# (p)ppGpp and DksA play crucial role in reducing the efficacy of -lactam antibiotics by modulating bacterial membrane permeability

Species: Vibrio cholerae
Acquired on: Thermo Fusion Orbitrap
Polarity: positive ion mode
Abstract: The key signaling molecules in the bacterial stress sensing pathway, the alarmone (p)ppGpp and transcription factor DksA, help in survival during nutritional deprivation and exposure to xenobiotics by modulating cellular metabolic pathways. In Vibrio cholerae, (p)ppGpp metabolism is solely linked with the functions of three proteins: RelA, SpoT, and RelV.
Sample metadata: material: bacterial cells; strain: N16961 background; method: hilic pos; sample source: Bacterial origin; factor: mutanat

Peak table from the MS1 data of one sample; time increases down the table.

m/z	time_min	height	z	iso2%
324.7114	11.85	5.6e3	-	-
185.1172	11.85	5.2e3	-	-
452.3220	11.91	7.5e3	-	-
158.0125	11.94	4.1e4	-	-
175.1329	11.94	1.2e4	-	-
456.6316	11.94	5.3e3	-	-
306.2720	11.94	5.2e3	-	-
195.1229	12.03	9.5e3	-	-
388.7201	12.03	6.9e3	-	-
201.0264	12.03	5.3e3	-	-
136.1050	12.06	1.2e4	-	-
179.0638	12.06	5.3e3	-	-
508.6792	12.09	5.3e3	-	-
484.5559	12.12	5.6e3	-	-
229.1435	12.12	5.6e3	-	-
195.1227	12.20	8.8e3	-	-
537.1660	12.20	6.8e3	-	-
482.6555	12.32	5.3e3	-	-
70.0653	12.35	5.6e3	-	-
125.0962	12.35	5.6e3	-	-
314.7875	12.38	1.0e4	-	-
298.2207	12.38	5.8e3	-	-
274.2459	12.38	5.3e3	-	-
85.1013	12.41	2.5e4	-	-
89.0599	12.41	1.2e4	-	-
195.1227	12.44	1.0e4	-	-
434.7467	12.47	7.0e3	-	-
421.3222	12.47	6.2e3	-	-
194.1176	12.50	4.0e4	-	-
243.2320	12.50	5.7e3	-	-
270.8287	12.53	9.0e3	-	-
246.7897	12.53	5.9e3	-	-
141.0659	12.62	5.6e3	-	-
213.8473	12.65	5.8e3	-	-
197.1536	12.65	5.3e3	-	-
83.0857	12.68	7.9e3	-	-
315.2531	12.68	6.1e3	-	-
252.9189	12.74	5.4e3	-	-
284.8054	12.77	5.5e3	-	-
408.6261	12.77	5.5e3	-	-
538.1626	12.77	5.4e3	-	-
139.0503	12.80	1.0e4	-	-
195.1227	12.80	8.4e3	-	-
326.8515	12.80	5.2e3	-	-
293.2880	12.82	5.0e4	-	-
250.8079	12.85	1.9e4	-	-
274.2459	12.85	6.4e3	-	-
276.8316	12.88	8.7e3	-	-
115.0885	12.88	5.4e3	-	-
424.6969	12.91	8.2e3	-	-
183.1016	12.91	5.4e3	-	-
219.0176	12.91	5.2e3	-	-
195.1228	13.06	1.0e4	-	-
350.7564	13.09	5.4e3	-	-
175.1329	13.12	1.2e4	-	-
406.7435	13.12	6.1e3	-	-
199.1917	13.15	5.4e3	-	-
450.7206	13.15	5.4e3	-	-
195.1228	13.18	9.9e3	-	-
183.1016	13.21	5.5e3	-	-
610.6330	13.24	5.6e3	-	-
308.7720	13.27	8.4e3	-	-
270.8850	13.27	7.6e3	-	-
181.0285	13.30	5.7e4	-	-
203.0811	13.30	2.8e4	-	-
203.0855	13.30	1.6e4	-	-
268.1040	13.30	6.9e3	-	-
276.2534	13.33	7.9e3	-	-
176.0931	13.33	6.1e3	-	-
73.0649	13.33	5.8e3	-	-
390.6600	13.33	5.3e3	-	-
315.2531	13.36	7.3e3	-	-
181.0285	13.42	5.3e4	-	-
684.2031	13.42	6.2e3	-	-
334.8646	13.45	5.5e3	-	-
266.8392	13.48	6.2e3	-	-
429.0890	13.51	5.4e3	-	-
195.1228	13.54	1.0e4	-	-
328.7355	13.57	6.4e3	-	-
108.0809	13.57	5.5e3	-	-
263.2494	13.60	9.4e3	-	-
250.8653	13.63	1.1e4	-	-
229.1435	13.66	5.4e3	-	-
155.1067	13.72	6.1e3	-	-
146.1652	13.80	1.6e4	-	-
282.8397	13.86	5.9e3	-	-
199.1917	13.89	6.2e3	-	-
346.7406	13.92	6.0e3	-	-
195.1227	13.95	1.1e4	-	-
276.2533	13.95	8.4e3	-	-
484.5559	13.95	5.4e3	-	-
86.0966	13.98	5.8e3	-	-
584.6092	14.01	5.8e3	-	-
252.8628	14.01	5.6e3	-	-
137.1074	14.10	5.3e3	-	-
247.2268	14.16	2.3e4	-	-
344.7432	14.19	6.7e3	-	-
87.0442	14.22	6.1e3	-	-
376.2596	14.25	5.3e3	-	-
263.2486	14.31	6.4e3	-	-
195.1227	14.34	9.5e3	-	-
101.0962	14.34	8.1e3	-	-
368.8621	14.37	5.6e3	-	-
175.1329	14.39	1.2e4	-	-
290.2771	14.39	8.0e3	-	-
199.0390	14.42	1.6e4	-	-
392.6517	14.42	5.5e3	-	-
171.1016	14.45	6.3e3	-	-
169.0374	14.45	5.7e3	-	-
181.0285	14.51	4.9e4	-	-
287.7799	14.51	5.5e3	-	-
229.1435	14.51	5.5e3	-	-
196.9524	14.57	1.6e4	-	-
434.7466	14.60	6.0e3	-	-
274.2459	14.72	5.9e3	-	-
572.6772	14.72	5.3e3	-	-
195.1228	14.75	1.1e4	-	-
508.6789	14.75	5.3e3	-	-
278.9556	14.81	9.3e3	-	-
239.2007	14.81	5.3e3	-	-
195.1223	14.87	8.1e3	-	-
165.0509	14.90	3.2e4	-	-
131.1180	14.93	9.3e3	-	-
141.0053	14.93	6.9e3	-	-
294.2914	14.96	6.1e3	-	-
294.9294	15.02	2.4e4	-	-
484.5559	15.02	5.7e3	-	-
104.0788	15.07	6.2e3	-	-
289.1412	15.07	5.8e3	-	-
166.0518	15.07	5.7e3	-	-
149.0234	15.13	5.2e4	-	-
276.2533	15.13	8.4e3	-	-
388.7202	15.13	6.8e3	-	-
94.9297	15.19	5.6e4	-	-
195.1227	15.22	9.2e3	-	-
115.0885	15.22	5.6e3	-	-
225.1849	15.28	5.3e3	-	-
221.1536	15.31	9.1e3	-	-
421.3222	15.31	6.4e3	-	-
246.7896	15.34	5.5e3	-	-
195.1226	15.37	8.1e3	-	-
167.0485	15.37	8.0e3	-	-
484.5559	15.37	6.9e3	-	-
297.2399	15.37	6.7e3	-	-
239.2006	15.37	5.5e3	-	-
406.7436	15.40	6.4e3	-	-
376.2596	15.43	6.0e3	-	-
142.0350	15.46	1.7e4	-	-
394.3470	15.46	6.0e3	-	-
235.1904	15.46	5.8e3	-	-
351.3300	15.49	5.2e3	-	-
195.1228	15.52	1.0e4	-	-
288.7820	15.52	6.5e3	-	-
611.1850	15.55	5.7e3	-	-
118.0944	15.61	8.1e3	-	-
219.1744	15.64	7.7e3	-	-
376.7879	15.69	5.6e3	-	-
107.0704	15.72	2.2e4	-	-
306.2639	15.72	6.2e3	-	-
236.8314	15.72	5.7e3	-	-
177.0547	15.78	5.4e3	-	-
195.1227	15.81	9.4e3	-	-
278.9518	15.84	1.7e4	-	-
158.0125	15.87	5.6e4	-	-
136.0618	15.87	3.8e4	-	-
466.1485	15.87	5.4e3	-	-
276.2534	15.93	6.8e3	-	-
484.6528	15.93	5.2e3	-	-
269.2112	15.99	8.7e3	-	-
426.6945	15.99	5.6e3	-	-
286.7766	16.05	5.7e3	-	-
294.1782	16.11	5.4e3	-	-
195.1228	16.17	1.0e4	-	-
116.9860	16.26	6.4e3	-	-
280.9497	16.26	5.9e3	-	-
236.1129	16.29	6.7e3	-	-
195.1226	16.32	1.0e4	-	-
263.2494	16.32	9.6e3	-	-
125.1074	16.32	5.7e3	-	-
611.1848	16.40	5.4e3	-	-
195.1227	16.43	8.4e3	-	-
86.0602	16.43	7.5e3	-	-
345.0871	16.46	6.5e3	-	-
176.0927	16.46	5.6e3	-	-
252.8627	16.46	5.2e3	-	-
289.1412	16.49	6.3e3	-	-
315.2531	16.49	5.8e3	-	-
183.0615	16.52	1.4e4	-	-
188.1281	16.52	5.6e3	-	-
176.0231	16.55	1.2e4	-	-
164.1363	16.55	9.3e3	-	-
94.9297	16.58	5.4e4	-	-
139.1482	16.61	1.2e4	-	-
310.8203	16.61	5.4e3	-	-
98.0601	16.61	5.3e3	-	-
420.3191	16.64	3.6e4	-	-
195.1228	16.67	1.3e4	-	-
162.0761	16.67	5.9e3	-	-
277.2653	16.73	2.2e4	-	-
485.0735	16.79	6.0e3	-	-
